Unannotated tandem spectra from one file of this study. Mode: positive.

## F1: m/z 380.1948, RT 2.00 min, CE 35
STRONG, 33-100%	215.139
MEDIUM, 8-33%	154.086 / 197.128 / 362.184 / 319.142 / 192.079
WEAK, 0-8%	216.143 / 172.097 / 287.237 / 358.105 / 209.105 / 284.087 / 198.132 / 344.173

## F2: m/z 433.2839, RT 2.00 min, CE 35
STRONG, 33-100%	215.139 / 306.202 / 373.736 / 154.086 / 263.160 / 172.097 / 342.202 / 347.739
MEDIUM, 8-33%	197.128 / 351.722 / 374.238 / 424.280 / 415.255 / 348.240

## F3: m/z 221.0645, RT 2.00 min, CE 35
STRONG, 33-100%	132.987 / 174.991 / 193.002 / 202.964 / 175.087 / 203.053 / 165.055 / 198.969 / 203.143 / 203.118 / 202.107 / 201.956 / 202.087 / 176.038

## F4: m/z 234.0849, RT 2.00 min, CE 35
STRONG, 33-100%	215.971
MEDIUM, 8-33%	189.102 / 216.123 / 216.087 / 173.961 / 206.032 / 215.139 / 185.961 / 205.038 / 188.022 / 187.087 / 187.144
WEAK, 0-8%	207.054 / 174.969

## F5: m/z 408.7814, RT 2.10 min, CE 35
STRONG, 33-100%	399.776 / 215.139 / 400.278
MEDIUM, 8-33%	378.255 / 288.192 / 386.768 / 154.086 / 378.756 / 197.128
WEAK, 0-8%	400.779 / 326.139 / 308.128 / 387.270 / 336.226

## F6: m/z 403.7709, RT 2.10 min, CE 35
STRONG, 33-100%	215.139 / 306.202 / 336.718
MEDIUM, 8-33%	154.086 / 395.257 / 197.128 / 337.219 / 394.766 / 385.346 / 382.250 / 386.276 / 307.206 / 367.234 / 296.705

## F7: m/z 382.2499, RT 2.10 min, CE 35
STRONG, 33-100%	215.139 / 171.113 / 154.086 / 306.202 / 262.176
MEDIUM, 8-33%	197.128 / 172.097 / 373.245 / 373.736 / 288.191 / 153.102 / 310.204 / 216.143 / 297.197

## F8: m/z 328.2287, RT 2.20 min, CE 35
STRONG, 33-100%	319.223
MEDIUM, 8-33%	319.725 / 265.198 / 154.086
WEAK, 0-8%	305.700 / 171.113 / 320.227 / 269.173 / 102.091 / 310.218 / 306.201 / 283.263 / 172.097 / 256.194

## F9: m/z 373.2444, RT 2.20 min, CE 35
STRONG, 33-100%	364.239 / 306.191 / 364.731
MEDIUM, 8-33%	306.693 / 331.234 / 154.086 / 365.231 / 351.723 / 297.186 / 172.097 / 135.113 / 355.198
WEAK, 0-8%	352.224 / 288.191

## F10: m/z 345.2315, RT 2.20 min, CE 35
STRONG, 33-100%	336.226 / 314.705 / 336.717
MEDIUM, 8-33%	305.218 / 214.155 / 196.144 / 251.173 / 315.207 / 337.218 / 172.097 / 154.086 / 327.712
WEAK, 0-8%	305.700 / 323.710

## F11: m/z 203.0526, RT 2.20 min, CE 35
STRONG, 33-100%	162.022 / 175.028 / 193.038 / 157.043 / 186.022
MEDIUM, 8-33%	156.175 / 160.964 / 144.011 / 156.102 / 178.975 / 143.031 / 184.097 / 184.133 / 145.049

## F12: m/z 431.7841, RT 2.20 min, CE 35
STRONG, 33-100%	422.779 / 385.245 / 387.260 / 423.280
MEDIUM, 8-33%	401.258 / 320.919 / 386.248 / 401.760 / 215.139 / 423.782 / 154.086 / 215.158 / 370.243 / 214.155
